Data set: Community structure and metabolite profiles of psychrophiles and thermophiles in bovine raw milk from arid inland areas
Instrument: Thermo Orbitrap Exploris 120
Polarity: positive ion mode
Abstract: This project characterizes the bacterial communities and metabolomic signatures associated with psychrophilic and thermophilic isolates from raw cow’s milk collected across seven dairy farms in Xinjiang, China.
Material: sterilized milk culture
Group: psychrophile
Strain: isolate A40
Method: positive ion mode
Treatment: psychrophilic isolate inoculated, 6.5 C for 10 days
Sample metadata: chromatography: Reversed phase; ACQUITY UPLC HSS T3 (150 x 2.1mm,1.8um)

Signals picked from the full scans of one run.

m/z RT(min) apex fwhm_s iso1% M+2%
584.4747 6.73 1.1e5 6 - -
385.7252 6.73 9.8e4 2 - -
610.1533 6.73 9.6e4 2 - -
376.3218 6.74 1.5e5 2 - -
473.3639 6.74 1.5e5 1 - -
239.1494 6.74 1.4e5 12 - -
320.2570 6.74 1.0e5 5 - -
488.4839 6.74 9.7e4 3 - -
319.2256 6.74 9.4e4 1 - -
622.4700 6.74 2.1e5 3 - -
772.5856 6.74 1.2e5 2 - -
407.8483 6.74 1.2e5 4 - -
849.4318 6.74 1.1e5 2 - -
764.6089 6.74 9.2e4 13 - -
814.6344 6.75 2.0e5 36 - -
700.6465 6.75 1.3e5 2 - -
427.3580 6.75 1.1e5 3 - -
341.3056 6.75 1.0e5 3 - -
844.6888 6.75 1.1e5 5 - -
124.0812 6.75 1.0e5 6 - -
712.4920 6.76 2.3e5 9 - -
752.4059 6.76 2.3e5 45 - -
862.2336 6.76 1.7e5 3 - -
623.2881 6.76 1.6e5 5 - -
618.1204 6.76 1.6e5 18 - -
704.5210 6.76 9.5e4 3 - -
815.6984 6.76 3.6e5 21 - -
519.1398 6.76 3.4e5 32 - -
656.6191 6.76 3.0e5 26 50 -
789.6203 6.76 2.6e5 47 - -
730.5388 6.76 2.1e5 12 - -
810.6011 6.76 2.0e5 22 - -
850.8243 6.76 2.0e5 5 - -
346.2750 6.76 1.9e5 2 - -
864.0149 6.76 1.6e5 3 - -
206.1669 6.76 1.6e5 1 - -
692.5161 6.76 1.5e5 11 - -
396.3713 6.76 1.5e5 7 - -
905.5727 6.76 1.4e5 4 - -
283.2636 6.76 1.1e5 3 - -
269.2482 6.77 2.4e5 4 - -
371.2226 6.77 2.1e5 2 - -
872.7208 6.77 1.9e5 17 - -
781.7658 6.77 1.7e5 2 - -
519.2818 6.77 1.5e5 4 - -
114.0664 6.77 1.3e5 15 - -
551.4259 6.77 1.2e5 4 - -
223.0969 6.77 1.1e5 1 - -
330.3007 6.77 1.0e5 2 - -
190.0502 6.77 3.2e5 2 - -
340.3943 6.77 3.1e5 7 - -
718.5334 6.77 3.1e5 34 - -
274.0532 6.77 3.1e5 4 - -
742.5400 6.77 2.9e5 16 - -
498.2671 6.77 2.4e5 3 52 -
420.0881 6.77 2.2e5 3 - -
788.6728 6.77 2.1e5 55 - -
147.1171 6.77 2.1e5 3 - -
280.2642 6.77 2.0e5 3 - -
341.3616 6.77 1.9e5 15 - -
502.7745 6.77 1.8e5 2 - -
207.5713 6.77 1.7e5 2 - -
726.3893 6.77 1.7e5 5 - -
765.6169 6.77 1.6e5 11 - -
781.9650 6.77 1.6e5 4 - -
489.3141 6.77 1.6e5 4 - -
964.5907 6.77 1.5e5 2 - -
488.4835 6.77 1.5e5 3 - -
263.2374 6.77 1.4e5 4 - -
468.3904 6.77 1.4e5 13 - -
815.6393 6.77 1.2e5 4 - -
393.2409 6.77 1.2e5 2 - -
648.4643 6.77 1.1e5 2 - -
261.9803 6.78 3.6e5 3 - -
445.1958 6.78 3.2e5 1 69 -
303.0070 6.78 3.0e5 4 - -
346.1977 6.78 2.9e5 3 - -
852.4069 6.78 2.7e5 8 - -
121.0286 6.78 1.8e5 2 - -
437.4727 6.78 1.7e5 22 - -
520.1407 6.78 1.7e5 32 - -
502.2729 6.78 1.5e5 3 - -
217.9902 6.78 1.5e5 3 - -
847.6191 6.78 1.4e5 2 - -
547.2714 6.78 1.2e5 3 - -
215.1257 6.78 1.2e5 3 - -
100.1742 6.78 9.0e4 3 - -
152.0070 6.78 3.2e5 3 - -
228.5830 6.78 2.9e5 3 - -
301.1418 6.78 2.8e5 2 - -
515.2805 6.78 2.7e5 3 65 -
546.4891 6.78 2.7e5 14 - -
700.4975 6.78 2.5e5 18 - -
226.1806 6.78 1.9e5 17 - -
379.0846 6.78 1.7e5 2 - -
243.1748 6.78 1.6e5 3 - -
824.6541 6.78 1.5e5 5 - -
342.3739 6.78 1.3e5 15 - -
899.5572 6.78 1.2e5 4 - -
926.7101 6.79 2.4e5 19 - -
497.5055 6.79 2.2e5 5 - -
549.3449 6.79 1.8e5 2 - -
843.8131 6.79 1.6e5 6 - -
496.4218 6.79 1.3e5 16 - -
438.3798 6.79 1.2e5 2 - -
861.8313 6.79 1.2e5 6 - -
628.5010 6.79 1.2e5 1 - -
866.5305 6.79 1.1e5 2 - -
262.2535 6.79 2.9e5 5 - -
518.7803 6.79 2.5e5 3 - -
200.5517 6.79 2.2e5 3 - -
744.5547 6.79 2.1e5 17 - -
512.4166 6.79 1.5e5 18 - -
359.2413 6.79 1.4e5 17 - -
684.1658 6.79 1.1e5 5 - -
751.4015 6.80 3.5e5 17 - -
725.3839 6.80 3.0e5 9 - -
609.3403 6.80 2.5e5 2 - -
722.4796 6.80 1.8e5 8 - -
554.4435 6.80 1.4e5 3 - -
503.2796 6.80 1.3e5 3 - -
790.6294 6.80 2.0e5 21 - -
738.5057 6.80 1.6e5 21 - -
771.5163 6.80 1.5e5 28 - -
862.6770 6.80 1.4e5 3 - -
153.9936 6.80 1.1e5 2 - -
617.1192 6.80 2.6e5 18 - -
421.2489 6.80 1.9e5 6 - -
597.4887 6.80 1.2e5 5 - -
718.4499 6.80 1.2e5 1 - -
110.5186 6.80 1.2e5 2 - -
816.6492 6.81 2.1e5 11 - -
111.5201 6.81 1.7e5 13 - -
864.0141 6.81 1.6e5 2 - -
964.5916 6.81 1.5e5 3 - -
103.9558 6.81 1.4e5 17 - -
812.5557 6.81 1.2e5 11 - -
454.3385 6.81 1.2e5 3 - -
800.6171 6.81 1.1e5 3 - -
848.4109 6.81 2.1e5 4 - -
432.3561 6.81 1.4e5 23 - -
746.5682 6.81 1.3e5 3 - -
702.5064 6.81 1.2e5 6 - -
558.4386 6.81 1.2e5 2 - -
760.5851 6.82 3.4e5 57 58 -
339.2092 6.82 2.0e5 2 - -
759.5732 6.82 1.8e5 22 - -
299.0623 6.82 1.6e5 14 - -
597.3952 6.82 1.3e5 8 - -
496.4220 6.82 1.3e5 1 - -
399.2667 6.82 2.7e5 5 - -
748.6155 6.82 1.6e5 19 - -
182.9622 6.82 1.3e5 18 - -
777.5706 6.83 1.4e5 4 - -
301.0758 6.83 1.2e5 3 - -
732.6661 6.83 8.9e4 2 - -
321.1672 6.83 2.5e5 3 - -
172.9567 6.83 2.0e5 12 - -
381.4100 6.83 1.9e5 14 - -
343.2865 6.83 1.5e5 3 - -
444.3245 6.83 1.3e5 4 - -
637.4697 6.83 1.1e5 3 - -
772.5851 6.83 8.8e4 3 - -
303.1813 6.84 3.3e5 3 - -
343.1493 6.84 2.2e5 3 - -
319.2253 6.84 1.7e5 3 - -
434.3067 6.84 1.4e5 5 - -
726.3898 6.84 1.2e5 2 - -
316.2853 6.84 1.2e5 6 - -
815.6406 6.84 1.0e5 1 - -
781.5644 6.84 2.5e5 3 - -
727.4000 6.84 2.1e5 19 - -
326.1973 6.84 1.6e5 2 - -
782.8201 6.84 1.1e5 3 - -
129.0661 6.84 1.1e5 4 - -
971.4581 6.85 2.0e5 3 - -
778.5636 6.85 1.7e5 5 - -
183.9890 6.85 1.6e5 5 - -
130.0501 6.85 1.5e5 4 - -
905.5722 6.85 1.4e5 5 - -
765.6159 6.85 1.4e5 3 - -
424.3648 6.85 1.0e5 4 - -
181.9887 6.85 1.6e5 6 - -
325.2744 6.85 1.6e5 3 - -
862.6775 6.85 1.5e5 1 - -
509.5859 6.86 3.4e5 34 - -
283.2638 6.86 3.2e5 3 - -
325.3305 6.86 2.6e5 8 - -
740.5229 6.86 2.3e5 21 - -
662.5024 6.86 1.4e5 13 - -
879.5173 6.86 1.2e5 4 - -
144.9787 6.86 8.8e4 3 - -
927.7135 6.86 1.8e5 11 - -
110.5186 6.86 1.4e5 1 - -
365.1941 6.87 1.8e5 2 - -
396.3715 6.87 1.5e5 7 - -
355.2275 6.87 1.3e5 2 - -
828.6942 6.87 1.3e5 3 - -
691.1581 6.87 1.1e5 5 - -
369.3525 6.87 1.1e5 3 - -
